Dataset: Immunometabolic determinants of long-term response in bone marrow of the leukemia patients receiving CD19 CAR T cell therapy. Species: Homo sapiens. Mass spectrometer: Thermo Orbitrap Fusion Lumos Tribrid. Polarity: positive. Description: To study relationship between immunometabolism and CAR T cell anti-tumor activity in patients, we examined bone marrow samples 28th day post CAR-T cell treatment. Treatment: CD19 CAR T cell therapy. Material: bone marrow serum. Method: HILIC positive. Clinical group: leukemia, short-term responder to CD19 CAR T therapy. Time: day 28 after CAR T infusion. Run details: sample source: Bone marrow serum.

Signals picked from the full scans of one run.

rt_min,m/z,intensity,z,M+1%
1.47,219.0765,1.0e6,-,-
1.47,79.0417,8.0e5,-,-
1.47,481.3507,4.9e5,-,-
1.47,663.4534,4.6e5,-,-
1.47,297.1910,3.6e5,-,-
1.47,86.0600,2.9e5,-,-
1.47,82.0651,2.8e5,-,-
1.48,152.0707,1.2e6,-,-
1.48,96.0808,1.0e6,-,-
1.48,153.0785,8.4e5,-,-
1.48,314.2176,6.2e5,-,-
1.48,276.0980,4.4e5,-,-
1.48,166.0863,3.1e5,-,-
1.49,170.1006,4.6e5,-,-
1.50,244.1908,1.3e6,1,13
1.50,504.3382,2.6e5,-,-
1.50,272.1500,2.0e5,-,-
1.50,158.1539,1.9e5,-,-
1.50,228.1595,1.8e5,-,-
1.50,354.3366,1.8e5,-,-
1.50,506.2749,1.7e5,-,-
1.51,192.1053,6.3e5,-,-
1.51,118.0862,5.7e5,-,-
1.51,198.1852,3.6e5,-,-
1.51,310.2015,1.9e5,-,-
1.51,173.1326,1.9e5,-,-
1.51,370.2951,1.9e5,-,-
1.51,109.0760,1.9e5,-,-
1.51,242.2117,1.8e5,-,-
1.51,313.1181,1.7e5,-,-
1.52,128.1069,6.9e5,-,-
1.52,358.2435,5.4e5,-,-
1.52,171.0587,4.2e5,-,-
1.52,264.1429,3.3e5,-,-
1.52,485.3835,3.0e5,-,-
1.52,154.1227,2.0e5,-,-
1.53,79.0212,3.9e5,-,-
1.53,227.1836,2.2e5,-,-
1.53,548.3680,2.2e5,-,-
1.54,201.0441,1.6e6,-,-
1.54,402.2697,3.2e5,-,-
1.54,207.1239,2.2e5,-,-
1.54,243.0552,1.9e5,-,-
1.54,265.1563,1.8e5,-,-
1.55,382.1123,6.9e5,-,-
1.55,217.1047,4.4e5,-,-
1.55,473.3626,2.4e5,-,-
1.55,267.1953,2.3e5,-,-
1.55,282.2794,1.7e5,-,-
1.55,153.0910,1.7e5,-,-
1.56,583.2544,8.5e5,1,40
1.56,138.0913,7.6e5,-,-
1.56,582.2455,3.9e5,-,-
1.56,148.0968,3.3e5,-,-
1.56,120.0444,2.4e5,-,-
1.56,89.0597,2.3e5,-,-
1.57,249.1850,1.2e6,1,20
1.57,215.1390,7.4e5,-,-
1.57,214.1800,2.0e5,-,-
1.58,124.0869,1.8e6,-,-
1.58,354.0718,1.2e6,-,-
1.58,178.2878,9.3e5,-,-
1.58,151.0965,7.4e5,-,-
1.58,316.0961,3.1e5,-,-
1.58,173.0785,2.8e5,-,-
1.58,380.0986,2.7e5,-,-
1.58,478.3285,2.2e5,-,-
1.58,153.1386,2.1e5,-,-
1.58,224.1758,1.8e5,-,-
1.58,294.1538,1.7e5,-,-
1.58,200.9966,1.7e5,-,-
1.59,102.1277,1.2e6,-,-
1.59,256.1756,3.7e5,-,-
1.59,261.1311,3.5e5,-,-
1.59,106.0863,2.7e5,-,-
1.59,263.1645,2.2e5,-,-
1.59,195.1380,2.1e5,-,-
1.59,158.9639,1.8e5,-,-
1.59,230.2481,1.7e5,-,-
1.60,115.0502,2.7e5,-,-
1.60,212.1647,2.6e5,-,-
1.60,292.1182,2.5e5,-,-
1.60,268.9987,2.4e5,-,-
1.61,357.2787,1.8e6,1,23
1.62,300.2018,8.9e5,-,-
1.62,283.1752,7.2e5,-,-
1.62,570.3550,3.6e5,-,-
1.62,156.0683,2.1e5,-,-
1.62,109.0760,2.0e5,-,-
1.62,305.1583,2.0e5,-,-
1.63,427.3610,3.5e5,-,-
1.63,535.0348,2.9e5,-,-
1.63,572.3701,1.9e5,-,-
1.63,543.3259,1.9e5,-,-
1.63,547.2187,1.8e5,-,-
1.64,139.1230,1.1e6,-,-
1.64,400.3421,7.5e5,-,-
1.64,400.0775,5.9e5,-,-
1.64,246.1523,2.2e5,-,-
1.65,518.3220,1.1e6,-,-
